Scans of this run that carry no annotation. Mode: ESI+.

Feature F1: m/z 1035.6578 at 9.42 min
strong (>30%): 1035.654
medium (5-30%): 101.058 341.267 415.296 599.280 709.408 909.525 1031.774 1032.262 1032.728
weak (<5%): 123.045 202.090 215.130 495.294 564.362 655.911 709.569 757.579 763.458 764.480 829.615 863.547 910.519 911.529 1032.820 1033.665 1033.842

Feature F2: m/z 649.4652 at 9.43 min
strong (>30%): 337.103 649.460
medium (5-30%): 99.081 115.116 119.088 120.088 141.108 173.150 191.100 201.164 209.117 230.119 253.177 309.283 313.251 338.109 341.266 359.217 361.236 362.248 377.308 379.247 409.386 440.389 633.511 646.468 646.527 647.486

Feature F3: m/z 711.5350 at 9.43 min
strong (>30%): 365.135 366.138 711.538
medium (5-30%): 117.089 143.086 173.161 177.095 261.151 278.228 279.148 280.164 291.227 298.741 313.124 321.239 337.235 367.140 369.280 373.267 652.489 660.507 663.453 707.575 707.743 708.510 708.583 709.397 709.582

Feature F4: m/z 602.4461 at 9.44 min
strong (>30%): 317.169 602.446
medium (5-30%): 108.091 113.096 138.098 167.062 198.808 199.105 203.171 241.209 275.165 280.241 289.272 295.221 307.189 318.180 319.182 319.290 320.225 338.107 365.132 397.389 545.409 565.452 588.536 593.429 599.425 600.442

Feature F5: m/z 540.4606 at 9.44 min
strong (>30%): 211.132
medium (5-30%): 99.042 101.058 105.068 113.057 129.055 133.101 175.111 193.120 212.133 537.531 538.546
weak (<5%): 141.118 142.075 161.095 165.121 176.116 195.133 205.106 214.155 229.160 254.243 282.278 283.174 309.322 332.290 505.432 506.418

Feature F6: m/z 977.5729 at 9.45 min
strong (>30%): 177.089 599.287 617.292 977.579
medium (5-30%): 105.034 109.098 119.079 139.111 146.106 155.108 193.114 310.274 376.108 496.279 527.231 577.302 600.283 618.303 619.293 635.456 789.986 837.423 899.124 917.592 956.594 972.721 973.726 974.704

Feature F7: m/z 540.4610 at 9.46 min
strong (>30%): 211.132
medium (5-30%): 133.100 175.110 193.122 282.276 537.535 538.542
weak (<5%): 99.041 101.058 105.101 123.115 129.052 147.115 157.100 165.126 194.120 195.139 212.136 213.137 249.188 251.254 254.245 281.294 283.276 299.307 300.310 311.312 504.478

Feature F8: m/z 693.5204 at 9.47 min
strong (>30%): 115.112 173.148 255.229 284.283 297.276 365.134 679.504 685.024 690.500 691.526
medium (5-30%): 112.044 133.098 141.086 223.130 231.181 236.132 249.141 251.152 263.226 301.203 310.288 323.299 381.257 386.305 578.520 689.592 690.581 691.585

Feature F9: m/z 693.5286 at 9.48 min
strong (>30%): 693.529
medium (5-30%): 117.087 173.154 255.229 685.016 685.526 686.023 690.500 691.504
weak (<5%): 115.109 116.112 175.133 256.234 309.274 321.240 365.135 395.371 679.514 685.172 686.491 687.979 690.542 691.551 691.762 691.871

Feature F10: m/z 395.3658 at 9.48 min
strong (>30%): 395.364
medium (5-30%): 105.028 107.084 116.052 119.085 128.062 132.091 133.102 135.117 145.099 147.117 157.100 160.121 171.113 177.168 195.122 199.145 201.160 213.158 215.171 242.195 247.239 275.273 287.277 289.280 297.258 301.291 377.324

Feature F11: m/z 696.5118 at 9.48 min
strong (>30%): 693.529 694.031 694.532 696.510
medium (5-30%): 91.053 115.109 117.089 149.096 173.152 175.132 233.178 269.719 272.194 283.265 289.236 291.217 295.162 341.211 359.212 371.243 373.294 417.231 429.292 674.695 685.020 685.512 686.031 687.997

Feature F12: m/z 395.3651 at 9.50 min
strong (>30%): 395.365
medium (5-30%): 91.056 117.065 123.120 128.059 133.099 137.126 145.099 158.101 166.161 175.141 177.088 177.111 179.177 185.125 187.146 189.162 193.194 194.127 195.120 199.142 241.194 255.205 275.284 286.244 287.277 327.297 377.325

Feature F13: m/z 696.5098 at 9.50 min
strong (>30%): 693.530 694.033 694.530 696.509
medium (5-30%): 115.109 117.089 173.151 183.102 231.193 235.182 281.242 291.215 298.740 309.277 357.282 369.255 371.237 685.516 693.768
weak (<5%): 159.138 175.132 251.182 269.719 328.258 661.445 687.488 693.872 694.219

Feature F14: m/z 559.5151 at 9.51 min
strong (>30%): 559.517
medium (5-30%): 141.115 193.120 196.135 239.145 251.045 283.261 283.285 293.174 337.094 435.354 495.405 539.436 557.410
weak (<5%): 556.438 557.463

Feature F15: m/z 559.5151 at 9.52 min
strong (>30%): 559.516
medium (5-30%): 111.042 161.115 184.896 217.142 231.028 241.212 265.181 267.233 277.184 279.227 280.235 289.137 401.241 405.246 431.364 496.397 518.364 543.452 556.485 557.397

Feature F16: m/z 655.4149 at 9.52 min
strong (>30%): 309.276 655.414
medium (5-30%): 105.032 145.098 159.125 177.093 197.133 219.119 221.157 241.117 243.168 277.182 295.192 295.238 296.191 307.263 310.282 311.303 312.290 333.256 337.101 338.109 363.246 365.143 380.251 619.488 638.509 653.519

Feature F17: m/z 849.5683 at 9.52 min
strong (>30%): 849.568
medium (5-30%): 129.053 135.083 193.131 229.134 247.140 269.715 283.262 284.274 298.736 360.100 365.162 366.143 412.769 441.248 509.315 510.298 520.335 533.418 541.318 571.360 591.388 723.435 724.434 807.806 845.606 846.639 847.647

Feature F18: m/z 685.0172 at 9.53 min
strong (>30%): 683.516 685.019
medium (5-30%): 115.108 117.092 173.152 175.130 250.203 270.213 270.728 289.234 301.211 330.235 365.134 366.146 367.145 371.231 401.230 402.237 407.370 411.365 512.415 631.497 665.889 677.487 681.562 682.018 682.546 683.482

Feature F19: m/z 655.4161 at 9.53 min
strong (>30%): 655.417
medium (5-30%): 106.036 177.092 295.191 309.277 311.286 313.159 317.174 337.104 338.106 363.249 459.368 620.489 635.579 653.519
weak (<5%): 101.058 105.031 207.147 211.135 235.152 305.212 310.285 333.239 339.114 379.200 423.365 619.495 652.477

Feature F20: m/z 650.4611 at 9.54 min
strong (>30%): 177.089 311.293 337.104 650.470
medium (5-30%): 105.032 111.076 138.094 153.129 178.092 209.115 229.140 256.237 278.195 295.183 305.214 309.282 312.298 338.108 377.195 377.239 378.195 442.389 632.565 634.440 634.573 647.183 647.478 648.445

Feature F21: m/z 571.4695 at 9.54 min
strong (>30%): 411.361
medium (5-30%): 107.048 145.102 269.248 412.364 413.364
weak (<5%): 105.073 115.078 131.117 133.096 143.072 149.096 151.111 155.074 157.097 161.134 186.098 187.145 215.117 259.198 290.295 309.275 365.126 383.431 384.337 402.074 534.438 553.425

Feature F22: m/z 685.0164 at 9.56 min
strong (>30%): 115.111 173.152 681.433 681.550 682.434 682.567 685.018
medium (5-30%): 117.090 167.104 174.155 175.133 231.193 241.200 261.106 269.719 270.228 270.698 298.736 327.764 366.137 399.203 401.226 414.826 423.386 429.284 682.012 682.841 683.025

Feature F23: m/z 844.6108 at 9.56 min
strong (>30%): 111.042 215.130 341.265 555.390 662.595 680.605 680.616 681.625 827.582 841.667 844.618
medium (5-30%): 129.049 173.149 197.114 401.293 428.096 509.314 533.427 556.396 557.293 683.446 700.000 702.456 723.425 840.656 841.611 842.595 842.672

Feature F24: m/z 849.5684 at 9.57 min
strong (>30%): 849.570
medium (5-30%): 283.262 284.259 509.302 723.431 846.599
weak (<5%): 101.058 129.055 130.056 170.165 191.136 214.147 243.177 262.122 299.193 307.261 310.274 341.269 375.237 383.172 506.339 510.310 555.387 563.355 577.368 709.429 724.431 847.731

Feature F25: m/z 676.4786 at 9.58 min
strong (>30%): 177.089 337.103 337.308 365.134
medium (5-30%): 105.032 106.034 123.040 173.155 175.131 178.090 233.174 255.238 279.234 281.246 283.262 305.210 307.261 309.281 338.112 366.142 377.194 379.195 379.245 391.246 537.415 673.504 674.503 676.478

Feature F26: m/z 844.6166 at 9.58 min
strong (>30%): 341.272 662.608 680.614 681.620 844.615
medium (5-30%): 101.060 111.042 116.065 129.052 173.151 215.128 227.198 260.233 283.231 342.269 488.323 509.307 555.399 577.373 585.338 589.344 702.441 723.425 827.589 828.582 840.659 841.664 842.665

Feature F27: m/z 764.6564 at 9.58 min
strong (>30%): 283.261 764.657
medium (5-30%): 109.100 121.100 157.119 191.142 233.173 268.153 281.245 284.264 285.268 295.227 307.259 308.267 309.276 323.294 324.310 359.266 365.136 485.288 487.309 487.339 545.391 761.062 761.534 761.601 762.537 762.639

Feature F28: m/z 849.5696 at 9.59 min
strong (>30%): 849.571
medium (5-30%): 509.305 510.311 577.366 723.426 845.620 846.628 847.566 847.603
weak (<5%): 113.054 117.091 129.056 149.100 175.110 233.166 283.256 283.305 316.171 351.758 452.228 511.311 515.313 556.390 578.371 724.444 828.588 847.139 847.588

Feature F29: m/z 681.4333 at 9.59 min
strong (>30%): 337.104 365.134 366.138 681.432
medium (5-30%): 173.150 174.153 175.134 177.091 231.197 233.174 269.715 279.184 289.234 338.105 367.143 401.239
weak (<5%): 115.111 117.090 242.192 255.168 283.262 338.312 349.253 364.253 377.230 678.494 678.620 679.552

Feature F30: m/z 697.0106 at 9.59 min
strong (>30%): 693.529 694.032 694.534 697.009
medium (5-30%): 115.109 117.091 173.154 233.171 309.276 685.010 685.520 686.020 695.032
weak (<5%): 157.120 159.135 174.156 183.105 231.197 269.716 289.228 311.218 337.104 371.238 381.110 487.323 621.419 686.519 687.994

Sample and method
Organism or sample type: Homo sapiens
Mass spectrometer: maXis
Material: skin swab
Dataset: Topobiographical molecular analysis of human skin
